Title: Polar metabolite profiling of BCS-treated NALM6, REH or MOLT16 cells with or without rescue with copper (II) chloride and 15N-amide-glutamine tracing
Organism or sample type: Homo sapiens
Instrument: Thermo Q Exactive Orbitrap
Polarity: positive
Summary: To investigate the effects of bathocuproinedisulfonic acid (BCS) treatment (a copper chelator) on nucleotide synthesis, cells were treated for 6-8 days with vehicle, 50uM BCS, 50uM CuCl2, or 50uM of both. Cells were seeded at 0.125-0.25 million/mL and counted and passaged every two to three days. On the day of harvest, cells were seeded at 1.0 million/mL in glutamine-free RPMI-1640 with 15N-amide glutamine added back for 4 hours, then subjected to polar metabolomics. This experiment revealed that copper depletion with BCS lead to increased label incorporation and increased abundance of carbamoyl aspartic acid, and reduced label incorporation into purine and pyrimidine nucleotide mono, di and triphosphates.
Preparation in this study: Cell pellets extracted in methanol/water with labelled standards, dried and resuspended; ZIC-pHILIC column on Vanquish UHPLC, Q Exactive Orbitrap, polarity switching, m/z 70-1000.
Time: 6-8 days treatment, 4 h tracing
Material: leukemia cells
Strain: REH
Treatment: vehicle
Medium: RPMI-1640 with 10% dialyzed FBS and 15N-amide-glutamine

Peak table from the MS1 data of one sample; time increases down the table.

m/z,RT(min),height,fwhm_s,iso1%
227.223,11.21,1.2e5,53,-
452.103,11.21,1.2e5,68,-
116.034,11.21,9.1e4,55,-
311.053,11.21,7.6e4,9,-
188.056,11.21,7.2e4,19,-
155.034,11.21,7.0e4,12,-
172.117,11.21,6.4e4,59,-
176.038,11.23,3.6e5,13,-
441.066,11.23,2.0e5,29,-
163.133,11.23,1.3e5,508,-
256.175,11.23,7.9e4,24,-
260.196,11.23,7.1e4,10,-
303.046,11.25,4.3e5,18,-
567.968,11.25,1.1e5,21,-
274.014,11.25,1.1e5,10,-
364.065,11.25,9.1e4,9,-
416.081,11.25,8.0e4,37,-
312.114,11.25,6.8e4,126,-
280.065,11.28,3.2e5,24,-
438.123,11.28,2.5e5,19,-
310.076,11.28,1.8e5,38,-
234.041,11.28,1.5e5,52,-
381.081,11.28,8.1e4,19,-
442.062,11.30,7.5e5,34,17
382.077,11.30,3.0e5,22,-
251.087,11.33,3.6e5,22,-
261.036,11.33,1.4e5,13,-
335.071,11.33,1.2e5,15,-
469.000,11.33,9.9e4,28,-
302.048,11.33,8.6e4,30,-
251.068,11.33,8.3e4,52,-
281.098,11.33,8.3e4,38,-
431.102,11.33,6.5e4,9,-
134.045,11.35,4.9e5,15,-
178.048,11.35,4.5e5,12,-
243.026,11.35,3.5e5,12,-
409.107,11.35,1.6e5,56,-
308.060,11.35,1.1e5,37,-
744.080,11.35,1.1e5,15,-
260.052,11.35,1.0e5,12,-
283.018,11.35,7.2e4,6,-
265.008,11.35,7.1e4,6,-
127.039,11.35,7.1e4,12,-
160.037,11.35,7.0e4,6,-
200.030,11.38,2.9e5,12,-
359.069,11.38,6.8e4,9,-
462.992,11.40,2.0e5,34,-
319.112,11.40,1.4e5,16,-
446.021,11.40,9.6e4,27,-
375.113,11.43,5.3e5,13,15
391.043,11.43,4.9e5,15,15
447.018,11.43,4.2e5,33,16
362.118,11.43,1.3e5,12,-
205.082,11.43,1.1e5,15,-
269.037,11.43,9.9e4,13,-
722.507,11.43,8.1e4,78,-
365.067,11.45,4.7e5,15,-
395.998,11.45,1.9e5,15,-
441.079,11.45,1.3e5,36,-
375.052,11.45,9.8e4,30,-
243.049,11.45,9.0e4,40,-
172.061,11.45,6.6e4,15,-
392.118,11.45,6.6e4,12,-
360.112,11.48,4.0e5,15,-
262.055,11.48,1.5e5,15,-
315.081,11.48,7.2e4,33,-
307.065,11.50,2.1e5,13,-
381.042,11.50,1.4e5,13,-
470.149,11.50,9.9e4,42,-
136.040,11.50,6.5e4,112,-
350.155,11.53,7.3e5,12,14
242.641,11.53,7.1e5,15,24
207.061,11.53,6.8e5,49,-
343.052,11.53,5.3e5,13,-
329.045,11.53,2.3e5,43,-
631.168,11.53,1.7e5,9,-
287.086,11.53,1.7e5,13,-
470.113,11.53,1.3e5,25,-
187.001,11.53,1.3e5,15,-
208.982,11.53,9.0e4,28,-
163.072,11.53,8.9e4,58,-
88.039,11.53,7.5e4,22,-
250.071,11.53,7.1e4,12,-
380.098,11.53,6.9e4,34,-
263.087,11.55,3.2e5,15,-
129.018,11.55,2.4e5,52,-
363.150,11.55,1.4e5,13,-
513.120,11.55,1.0e5,36,-
299.038,11.55,6.5e4,12,-
246.001,11.58,8.4e5,37,8
189.051,11.58,7.7e5,40,-
252.993,11.58,5.4e5,31,-
351.102,11.58,3.8e5,30,-
412.961,11.58,1.2e5,24,-
268.966,11.58,1.1e5,30,-
408.006,11.58,1.0e5,46,-
484.276,11.58,1.0e5,16,-
303.031,11.58,8.9e4,24,-
340.026,11.58,7.5e4,9,-
318.091,11.58,7.5e4,10,-
